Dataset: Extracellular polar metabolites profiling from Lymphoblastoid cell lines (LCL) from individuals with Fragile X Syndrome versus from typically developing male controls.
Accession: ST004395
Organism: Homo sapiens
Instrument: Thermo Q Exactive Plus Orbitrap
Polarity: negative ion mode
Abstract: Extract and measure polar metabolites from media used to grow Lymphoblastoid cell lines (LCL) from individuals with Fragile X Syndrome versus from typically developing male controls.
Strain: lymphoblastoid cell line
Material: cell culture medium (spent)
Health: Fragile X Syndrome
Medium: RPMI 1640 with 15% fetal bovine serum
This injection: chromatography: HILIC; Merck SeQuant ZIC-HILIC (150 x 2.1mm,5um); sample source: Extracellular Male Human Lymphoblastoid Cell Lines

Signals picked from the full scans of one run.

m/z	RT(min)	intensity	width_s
312.909	7.48	1.0e5	13
178.050	7.48	8.9e4	57
232.084	7.48	8.3e4	7
89.050	7.48	6.7e4	11
127.014	7.48	6.0e4	6
364.972	7.48	5.9e4	9
140.009	7.48	5.5e4	9
332.859	7.48	4.8e4	9
472.098	7.48	4.5e4	7
176.858	7.51	3.5e5	19
140.871	7.51	1.8e5	13
89.020	7.51	1.7e5	12
176.836	7.51	1.3e5	13
181.856	7.51	1.2e5	17
100.925	7.51	1.2e5	16
233.924	7.51	1.1e5	14
198.954	7.51	1.0e5	7
276.932	7.51	4.4e4	13
363.023	7.51	2.7e5	13
131.889	7.53	3.9e5	10
88.996	7.53	8.2e4	23
370.869	7.53	5.4e4	13
288.877	7.53	4.8e4	14
97.972	7.53	4.5e4	6
258.921	7.53	5.6e4	14
179.859	7.55	3.1e5	19
134.883	7.55	2.7e5	9
96.921	7.55	2.0e5	20
180.855	7.55	1.9e5	19
145.061	7.55	1.4e5	12
217.039	7.55	1.3e5	12
287.912	7.55	9.9e4	16
292.892	7.55	8.8e4	10
248.054	7.55	8.6e4	16
158.081	7.55	8.0e4	7
240.871	7.55	6.3e4	13
222.078	7.55	5.1e4	4
273.111	7.55	4.8e4	10
241.120	7.55	4.4e4	3
249.024	7.55	4.4e4	13
288.909	7.56	2.2e5	13
182.861	7.58	3.4e5	19
340.927	7.58	2.7e5	14
136.862	7.58	2.1e5	19
286.049	7.58	1.9e5	10
228.064	7.58	1.8e5	17
267.035	7.58	1.7e5	13
78.958	7.58	1.4e5	14
184.858	7.58	1.2e5	16
364.889	7.58	1.1e5	13
221.049	7.58	1.0e5	14
287.042	7.58	1.0e5	13
110.925	7.58	9.4e4	17
116.003	7.58	8.0e4	12
266.804	7.58	7.4e4	16
280.104	7.58	7.2e4	13
286.880	7.58	7.2e4	13
261.134	7.58	6.9e4	4
346.879	7.58	6.8e4	12
330.919	7.58	6.8e4	16
128.009	7.58	6.4e4	9
474.114	7.58	5.7e4	10
237.871	7.58	5.2e4	9
256.836	7.58	4.4e4	16
372.140	7.58	1.1e5	9
170.828	7.60	2.4e5	19
246.057	7.60	1.9e5	21
370.140	7.60	1.9e5	9
116.034	7.60	1.8e5	24
179.856	7.60	1.6e5	17
174.066	7.60	1.5e5	7
268.801	7.60	1.5e5	13
206.071	7.60	1.3e5	14
150.886	7.60	1.3e5	10
246.047	7.60	1.3e5	16
152.883	7.60	1.3e5	20
284.126	7.60	1.0e5	6
112.014	7.60	9.3e4	20
310.902	7.60	9.2e4	13
200.057	7.60	9.1e4	10
112.922	7.60	7.6e4	16
346.891	7.60	7.3e4	16
234.921	7.60	7.2e4	14
313.041	7.60	7.0e4	14
267.100	7.60	6.9e4	6
192.066	7.60	5.9e4	6
399.131	7.60	5.9e4	12
344.979	7.60	5.2e4	19
242.068	7.60	4.6e4	6
377.086	7.60	4.5e4	17
266.039	7.60	4.4e4	13
270.798	7.61	8.3e4	17
146.862	7.63	4.1e5	19
187.062	7.63	3.2e5	7
202.073	7.63	3.1e5	12
189.077	7.63	3.1e5	13
216.089	7.63	2.8e5	7
134.888	7.63	2.3e5	9
133.886	7.63	2.0e5	16
214.073	7.63	1.9e5	10
133.040	7.63	1.9e5	9
116.024	7.63	1.9e5	13
228.089	7.63	1.9e5	5
225.089	7.63	1.8e5	5
201.077	7.63	1.7e5	9
212.094	7.63	1.5e5	7
158.046	7.63	1.4e5	6
204.088	7.63	1.3e5	6
196.062	7.63	1.3e5	9
203.093	7.63	1.3e5	12
185.082	7.63	1.3e5	34
191.056	7.63	1.2e5	16
161.082	7.63	1.2e5	12
241.084	7.63	1.2e5	4
230.105	7.63	1.2e5	4
156.056	7.63	1.2e5	6
253.084	7.63	1.2e5	3
193.072	7.63	1.2e5	4
229.084	7.63	1.2e5	4
239.105	7.63	1.1e5	10
227.104	7.63	1.1e5	4
243.100	7.63	1.1e5	5
255.100	7.63	1.1e5	4
211.073	7.63	1.1e5	6
240.089	7.63	1.1e5	3
230.061	7.63	1.1e5	8
159.904	7.63	1.0e5	10
226.073	7.63	9.9e4	7
213.078	7.63	9.7e4	39
232.084	7.63	9.2e4	4
220.083	7.63	9.2e4	3
252.100	7.63	8.9e4	4
146.054	7.63	8.8e4	6
279.090	7.63	8.7e4	9
282.111	7.63	8.4e4	4
229.073	7.63	8.3e4	4
139.050	7.63	8.1e4	6
246.099	7.63	8.1e4	4
154.873	7.63	8.0e4	9
158.071	7.63	7.9e4	7
231.088	7.63	7.7e4	4
362.027	7.63	7.7e4	13
201.089	7.63	7.4e4	6
268.901	7.63	7.4e4	16
272.883	7.63	7.4e4	17
251.105	7.63	7.4e4	7
268.096	7.63	7.1e4	4
294.111	7.63	7.0e4	4
269.116	7.63	7.0e4	6
238.073	7.63	6.9e4	6
188.093	7.63	6.7e4	7
281.116	7.63	6.4e4	4
264.100	7.63	6.4e4	4
210.842	7.63	6.3e4	12
254.104	7.63	6.2e4	4
244.067	7.63	6.1e4	7
441.000	7.63	5.8e4	13
249.089	7.63	5.8e4	4
258.837	7.63	5.7e4	20
270.111	7.63	5.7e4	4
259.095	7.63	5.5e4	4
257.116	7.63	5.5e4	12
327.068	7.63	5.3e4	7
280.096	7.63	5.0e4	4
222.078	7.63	4.9e4	4
231.099	7.63	4.8e4	4
258.100	7.63	4.6e4	4
278.116	7.63	4.5e4	6
296.126	7.63	4.3e4	6
209.066	7.65	2.9e5	22
88.003	7.65	1.8e5	19
183.075	7.65	1.4e5	12
105.018	7.65	8.7e4	57
475.111	7.65	8.5e4	10
191.019	7.65	8.1e4	14
230.068	7.65	6.5e4	10
345.925	7.65	6.1e4	14
306.951	7.65	5.2e4	13
406.903	7.65	4.7e4	16
237.797	7.65	4.6e4	4
257.079	7.65	4.3e4	4
223.028	7.65	4.2e4	14
326.065	7.65	3.1e5	8
343.928	7.65	2.0e5	13
260.114	7.65	6.5e4	9
344.928	7.67	4.1e5	16
342.927	7.67	3.5e5	13
338.929	7.67	3.1e5	13
341.929	7.67	2.8e5	16
134.889	7.67	2.6e5	10
236.799	7.67	2.3e5	6
129.055	7.67	2.3e5	501
112.984	7.67	2.1e5	72
346.930	7.67	2.0e5	5
232.801	7.67	1.7e5	5
204.800	7.67	1.7e5	22
171.831	7.67	1.5e5	27
280.997	7.67	1.3e5	13
233.799	7.67	1.3e5	5
158.081	7.67	1.1e5	16
